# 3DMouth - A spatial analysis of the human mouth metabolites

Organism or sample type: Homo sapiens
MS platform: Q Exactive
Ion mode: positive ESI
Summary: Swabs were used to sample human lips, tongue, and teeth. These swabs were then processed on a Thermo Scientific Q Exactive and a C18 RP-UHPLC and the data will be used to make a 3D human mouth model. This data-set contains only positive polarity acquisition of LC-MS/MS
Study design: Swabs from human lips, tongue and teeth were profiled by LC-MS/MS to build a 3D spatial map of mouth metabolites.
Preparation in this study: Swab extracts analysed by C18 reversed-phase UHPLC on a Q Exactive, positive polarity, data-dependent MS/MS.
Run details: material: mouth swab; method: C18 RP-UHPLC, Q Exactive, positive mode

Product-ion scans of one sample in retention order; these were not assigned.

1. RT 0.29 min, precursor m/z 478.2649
Mass	INTENSITY
154.943	417
155.072	1824
196.954	1470
214.966	2515
232.976	660
270.034	486
316.998	840
359.004	10000
360.014	654
377.020	818
416.328	535
419.034	934

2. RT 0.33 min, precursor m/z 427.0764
Mass	INTENSITY
98.977	2113
112.896	3088
114.893	1350
116.986	1064
143.002	1860
158.999	1688
161.012	1553
170.999	1150
177.007	1989
189.007	1001
201.007	5757
219.017	4480
243.017	6426
244.021	993
261.028	5518
279.038	10000
280.042	1134
297.049	4136
298.052	1213
307.033	6284
321.049	5952
367.054	1416

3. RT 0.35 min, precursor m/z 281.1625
Mass	INTENSITY
114.092	4722
158.117	1356
245.186	10000
246.189	1393

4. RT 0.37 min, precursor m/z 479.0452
Mass	INTENSITY
172.953	792
196.952	828
214.963	3137
219.021	401
232.973	566
238.962	572
298.984	745
316.994	1273
358.963	439
359.005	10000
360.008	1354
377.015	1136
381.117	479
419.026	778
479.045	707

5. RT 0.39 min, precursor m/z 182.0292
Mass	INTENSITY
113.964	3757
116.966	1530
119.049	714
123.044	1122
130.982	1823
131.974	1871
136.076	2781
141.959	687
144.997	1490
147.044	552
156.997	750
159.013	10000
159.969	799
160.013	1115
161.009	435
165.054	1149
172.952	615

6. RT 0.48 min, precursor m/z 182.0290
Mass	INTENSITY
113.964	5239
116.966	1495
119.049	488
123.044	706
130.982	1931
131.974	2661
136.076	1925
141.958	940
144.997	1395
156.997	750
159.013	10000
159.969	1263
160.014	1078
161.009	427
165.054	735

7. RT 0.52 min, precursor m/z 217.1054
Mass	INTENSITY
83.049	418
89.060	250
101.060	373
111.044	1544
114.092	135
127.075	164
129.055	578
155.070	2971
156.074	323
172.953	238
173.081	2057
174.085	171
199.097	199
200.043	276
217.105	10000

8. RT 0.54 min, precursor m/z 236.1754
Mass	INTENSITY
88.076	10000
89.080	510
148.087	613
149.071	4250
155.070	1973
163.028	1121
169.935	506
176.082	1141
181.064	415
183.912	770
193.112	473
201.926	1028
203.942	718
207.137	9263
208.140	1556
213.922	3523
214.089	811
219.936	443
231.937	535
236.176	5312

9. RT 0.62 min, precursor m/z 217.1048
Mass	INTENSITY
83.050	305
87.045	110
89.060	155
100.113	115
101.060	276
101.116	131
111.044	1166
112.048	96
127.075	124
129.055	433
155.070	2195
156.074	232
172.952	114
173.081	1410
174.085	133
194.943	299
199.097	198
200.043	394
217.105	10000

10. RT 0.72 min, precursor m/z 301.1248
Mass	INTENSITY
102.092	10000
123.117	2561
202.110	574
203.025	418
214.061	473
221.036	417
301.125	9321

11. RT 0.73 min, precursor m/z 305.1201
Mass	INTENSITY
84.046	230
110.939	228
111.045	282
130.051	356
155.072	1234
173.083	484
180.118	240
217.109	385
253.882	341
260.999	229
261.031	391
263.909	401
305.121	10000

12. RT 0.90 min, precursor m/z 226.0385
Mass	INTENSITY
114.092	1882
141.024	667
159.033	1975
183.016	2974
185.015	3584
185.930	514
192.077	1650
203.022	10000
203.941	1256
204.030	895
208.947	577
221.033	4995

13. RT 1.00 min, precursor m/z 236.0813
Mass	INTENSITY
88.076	10000
89.079	491
149.071	3550
155.070	578
183.912	463
201.926	427
213.922	1688
236.080	672

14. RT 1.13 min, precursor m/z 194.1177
Mass	INTENSITY
89.061	2969
106.067	423
107.051	386
133.088	840
135.046	4897
136.048	550
141.972	486
142.981	373
149.073	1541
170.976	783
172.953	659
177.069	8882
177.105	2358
178.070	1134
188.925	636
190.964	398
194.121	10000

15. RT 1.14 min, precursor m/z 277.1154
Mass	INTENSITY
87.045	483
88.076	10000
111.045	467
129.056	425
149.026	1081
155.071	854
173.083	1002
192.077	2165
213.925	1004
250.053	536
253.886	1073
254.910	1695
261.136	880
272.925	1265

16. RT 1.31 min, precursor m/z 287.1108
Mass	INTENSITY
100.076	7700
101.080	365
114.092	3486
155.072	468
156.997	340
158.117	7217
175.008	427
218.998	313
226.896	538
247.052	1210
263.909	1450
264.877	316
265.901	489
287.110	10000

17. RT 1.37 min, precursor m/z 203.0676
Mass	INTENSITY
84.961	786
87.045	269
99.045	711
100.077	364
101.061	296
102.972	282
105.936	268
111.045	346
114.093	260
128.952	809
129.056	322
139.982	1512
146.963	277
155.976	305
161.097	253
161.109	413
163.942	1392
175.089	1004
181.953	665
187.089	351
194.946	342
203.071	10000

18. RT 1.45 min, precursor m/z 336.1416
Mass	INTENSITY
130.161	3271
214.062	10000
319.121	2728

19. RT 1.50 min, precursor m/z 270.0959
Mass	INTENSITY
106.065	457
108.069	417
123.092	10000
149.071	584
270.096	2427

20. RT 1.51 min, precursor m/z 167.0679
Mass	INTENSITY
80.946	583
84.960	10000
96.082	408
102.972	2371
105.965	731
115.970	679
116.966	5625
117.968	434
120.981	1133
124.077	632
126.091	7783
127.075	1287
139.982	4888
143.999	575
144.963	1508
149.073	1126
154.971	410
167.070	3379

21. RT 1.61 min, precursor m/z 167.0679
Mass	INTENSITY
84.960	3547
102.971	853
116.966	2157
123.092	432
126.091	10000
127.075	1115
139.982	1487
144.961	539
149.071	512
167.068	2417

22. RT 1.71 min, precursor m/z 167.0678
Mass	INTENSITY
84.960	4624
102.971	1118
116.966	2683
120.981	491
123.092	777
124.076	433
126.091	10000
127.075	806
139.982	1892
144.961	518
146.059	788
149.071	862
167.068	2247

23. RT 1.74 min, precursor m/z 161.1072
Mass	INTENSITY
80.946	854
98.956	326
114.971	396
115.970	339
116.966	2996
137.987	620
138.986	736
139.982	6699
146.084	315
161.107	10000

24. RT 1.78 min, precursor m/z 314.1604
Mass	INTENSITY
102.092	1530
103.077	450
106.066	473
123.092	10000
124.095	814
149.071	2886
166.097	920

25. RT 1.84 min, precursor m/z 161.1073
Mass	INTENSITY
80.946	370
98.956	128
115.970	131
116.966	1147
119.061	898
137.987	250
138.986	294
139.982	2546
146.084	277
161.107	10000

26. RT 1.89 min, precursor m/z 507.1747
Mass	INTENSITY
163.028	1945
181.038	551
273.064	10000
274.071	1218
274.095	451
291.075	3896
292.083	467

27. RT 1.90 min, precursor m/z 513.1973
Mass	INTENSITY
151.034	1934
173.019	563
257.050	1610
257.104	1179
259.080	489
279.081	10000
280.085	1312

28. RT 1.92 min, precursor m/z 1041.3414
Mass	INTENSITY
151.036	957
279.086	3025
295.047	3215
313.057	3848
335.038	6147
336.046	976
423.094	3967
424.098	857
445.075	2262
463.086	9233
464.098	1547
467.056	1807
485.076	576
529.163	542
551.139	7417
552.141	1604
573.038	524
573.120	9434
574.123	2008
701.167	10000
702.171	2979
807.247	1067

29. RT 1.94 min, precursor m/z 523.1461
Mass	INTENSITY
163.030	462
179.000	2494
271.026	1448
273.064	1892
288.034	2412
289.005	485
289.036	10000
290.039	1445
291.043	734
291.080	646
306.040	434

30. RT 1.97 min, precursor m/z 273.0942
Mass	INTENSITY
100.991	778
119.002	2061
126.091	1444
137.012	903
145.019	992
163.028	10000
164.031	601
181.041	2654
188.080	1233
214.058	2190
231.085	1221
255.053	573
257.064	1733

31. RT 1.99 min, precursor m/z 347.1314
Mass	INTENSITY
88.077	62
104.048	56
128.145	99
155.072	69
185.120	59
231.087	98
245.103	75
247.216	54
275.114	84
288.143	57
303.109	83
308.041	57
314.749	56
332.897	51
347.131	10000

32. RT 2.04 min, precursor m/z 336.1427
Mass	INTENSITY
163.029	1821
207.055	2017
214.062	10000
222.967	1647
237.885	1595
319.121	2284

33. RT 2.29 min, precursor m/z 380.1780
Mass	INTENSITY
81.058	186
188.083	905
189.084	260
214.061	363
300.874	241
310.102	233
335.145	230
362.123	2129
363.133	1444
380.178	10000

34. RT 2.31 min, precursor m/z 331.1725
Mass	INTENSITY
124.077	423
259.083	3751
299.110	10000
300.118	1706

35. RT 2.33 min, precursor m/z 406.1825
Mass	INTENSITY
155.070	3250
163.028	3186
173.083	894
217.109	464
251.080	10000
252.086	508
255.056	789
273.065	3035
301.065	1407
317.094	475
319.083	610
319.122	3999
320.124	948
361.117	5264
362.124	453
389.180	3022
390.191	1262

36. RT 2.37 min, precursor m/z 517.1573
Mass	INTENSITY
301.059	10000
302.062	1487
319.070	3242
320.073	503

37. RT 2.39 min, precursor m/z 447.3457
Mass	INTENSITY
89.061	617
103.077	552
149.073	1810
155.073	1536
167.120	1823
173.083	462
193.100	701
217.109	595
255.972	450
301.059	10000
302.068	1949
319.076	2876
337.931	476

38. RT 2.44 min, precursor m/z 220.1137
Mass	INTENSITY
83.050	1768
84.053	703
89.060	802
101.060	1273
102.063	634
103.064	715
111.044	5439
112.047	2607
113.049	2418
129.054	2046
130.058	1039
131.059	954
155.070	4419
156.073	2966
157.075	9585
158.078	1316
173.081	1997
174.084	2137
175.085	10000
176.088	1549
201.101	1168
220.114	1661

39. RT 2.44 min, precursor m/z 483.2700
Mass	INTENSITY
83.086	2046
149.071	1399
167.081	10000
168.085	977
249.159	1194

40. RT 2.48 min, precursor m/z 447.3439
Mass	INTENSITY
182.190	2725
183.194	496
301.059	10000
319.070	3215

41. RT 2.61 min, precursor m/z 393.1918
Mass	INTENSITY
149.023	202
150.027	105
213.110	202
239.089	104
257.111	51
257.136	1109
258.139	137
375.181	120
393.191	10000

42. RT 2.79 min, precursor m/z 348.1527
Mass	INTENSITY
89.060	278
157.083	257
175.045	585
188.079	2433
189.083	243
214.059	333
232.069	4551
233.072	553
331.126	293
348.153	10000

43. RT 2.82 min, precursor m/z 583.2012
Mass	INTENSITY
303.095	10000
304.098	1774

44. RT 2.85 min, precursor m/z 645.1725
Mass	INTENSITY
119.002	594
145.017	738
163.028	6162
181.038	1453
191.022	9365
192.026	594
209.033	1542
365.065	10000
366.068	1870
383.076	1832

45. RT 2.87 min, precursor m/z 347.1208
Mass	INTENSITY
89.061	50
175.045	154
303.136	64
347.121	10000

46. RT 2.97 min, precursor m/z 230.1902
Mass	INTENSITY
83.086	304
106.065	296
121.076	270
123.092	1663
148.112	5620
149.071	1344
149.117	582
230.190	10000

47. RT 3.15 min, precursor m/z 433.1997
Mass	INTENSITY
83.050	691
111.044	1584
127.075	441
129.055	437
155.070	10000
156.073	981
173.081	2103
217.107	1494
389.180	740

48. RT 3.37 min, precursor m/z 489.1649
Mass	INTENSITY
103.076	491
145.017	453
163.028	2683
181.038	637
207.054	542
251.080	10000
252.083	1027
255.054	806
273.064	3826
274.068	446
291.075	962
317.091	506
361.116	3586
362.120	583
489.164	8208

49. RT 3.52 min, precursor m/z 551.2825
Mass	INTENSITY
282.127	92
551.283	10000

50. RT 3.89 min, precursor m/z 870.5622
Mass	INTENSITY
89.061	1136
103.076	10000
117.091	540
133.086	690
147.101	3792
219.076	447

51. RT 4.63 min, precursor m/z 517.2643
Mass	INTENSITY
83.050	887
89.060	2649
102.092	778
103.076	2252
111.044	3706
121.101	1216
129.055	618
131.085	663
133.086	1429
147.102	553
149.096	4565
155.070	10000
156.074	953
173.081	3677
177.091	1003
195.102	737
217.107	2839
239.128	1100
261.133	737
289.037	992
473.238	616
517.266	3113

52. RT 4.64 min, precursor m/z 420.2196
Mass	INTENSITY
83.050	1564
101.060	1517
111.044	5449
112.048	2316
129.055	2859
130.058	1207
147.065	899
155.070	10000
156.073	6250
157.075	4382
158.078	693
173.081	7358
174.084	5000
175.086	4524
176.089	684
217.107	3401
218.110	3306
219.112	3870
220.115	712
347.159	2629
348.162	816
420.220	2020

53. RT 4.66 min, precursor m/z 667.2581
Mass	INTENSITY
83.050	101
89.061	206
103.076	313
111.044	316
129.056	102
133.086	92
155.070	1693
173.081	765
200.237	106
217.107	845
219.076	859
225.042	309
245.102	142
261.133	204
281.118	99
345.153	97
389.180	278
433.205	195
493.215	260
501.183	144
519.194	219
667.258	10000

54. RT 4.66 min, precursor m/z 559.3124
Mass	INTENSITY
83.086	667
123.092	1495
149.071	1704
167.081	10000
168.085	940
315.145	498
359.135	3840
360.138	917
441.213	759

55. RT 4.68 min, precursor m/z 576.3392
Mass	INTENSITY
83.086	661
103.076	582
123.092	1661
149.071	1642
167.081	10000
168.085	908
315.145	604
359.135	4883
360.138	1187
441.213	1660
442.216	603

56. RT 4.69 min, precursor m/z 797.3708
Mass	INTENSITY
83.050	696
111.044	1919
149.071	682
155.070	10000
156.073	1455
173.081	3179
174.084	586
175.050	606
193.097	1458
213.102	635
217.107	2620
218.110	605
231.112	999
241.097	598
259.107	3718
260.111	632
303.133	1030
389.180	593
433.206	825
434.209	552
475.206	575
797.370	1161

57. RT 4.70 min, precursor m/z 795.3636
Mass	INTENSITY
83.050	539
111.044	1951
129.055	635
155.070	10000
156.073	718
173.081	5454
174.084	457
193.097	421
217.107	4224
218.110	448
259.107	1007
261.133	460
389.180	1354
433.206	2059
434.209	492
649.305	506

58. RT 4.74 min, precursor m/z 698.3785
Mass	INTENSITY
83.050	685
89.060	1556
111.044	3254
115.076	748
129.055	1616
133.086	1000
143.070	818
155.070	10000
156.074	963
161.081	936
173.081	5698
174.084	575
187.096	2585
217.107	3640
227.127	637
249.133	576
261.133	1350
373.185	628
403.196	732
433.206	2385
434.210	734
461.239	568

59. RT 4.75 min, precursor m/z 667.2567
Mass	INTENSITY
83.050	94
103.076	103
111.044	233
129.055	61
155.070	1049
173.081	497
217.107	384
219.076	294
261.132	141
345.153	80
389.180	149
405.163	64
433.206	135
435.173	62
475.207	101
493.215	245
494.217	72
501.187	110
519.193	231
520.195	66
623.267	79
667.258	10000

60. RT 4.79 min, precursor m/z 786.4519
Mass	INTENSITY
89.060	3350
100.076	1296
101.061	823
111.044	2888
129.055	1508
133.086	1678
137.060	790
144.102	875
155.070	10000
156.076	878
173.081	7861
174.084	829
217.107	3262
227.127	1035
251.080	3601
261.133	1718
273.064	1236
361.117	2664
373.185	764
389.181	742
417.211	857
461.238	833

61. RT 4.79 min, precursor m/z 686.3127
Mass	INTENSITY
83.050	553
111.044	1733
129.055	480
155.070	10000
156.073	934
173.081	4314
217.107	4744
218.110	605
219.076	7202
220.079	954
237.087	623
261.133	2517
263.102	649
281.113	1292
325.139	880
389.180	2778
390.183	626
433.206	1284
435.175	1404
477.232	759
669.286	1929
670.288	880

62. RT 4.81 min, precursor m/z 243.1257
Mass	INTENSITY
100.076	10000
101.079	532
170.037	624
186.221	1221
243.125	1459

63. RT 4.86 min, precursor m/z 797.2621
Mass	INTENSITY
111.044	1071
149.071	410
155.070	4641
163.028	776
173.081	1174
193.097	829
213.102	464
217.107	991
231.113	851
251.080	8018
252.083	644
255.054	401
259.107	2651
273.064	1908
303.134	728
317.091	551
361.116	10000
362.120	1881
471.153	2598
472.156	610
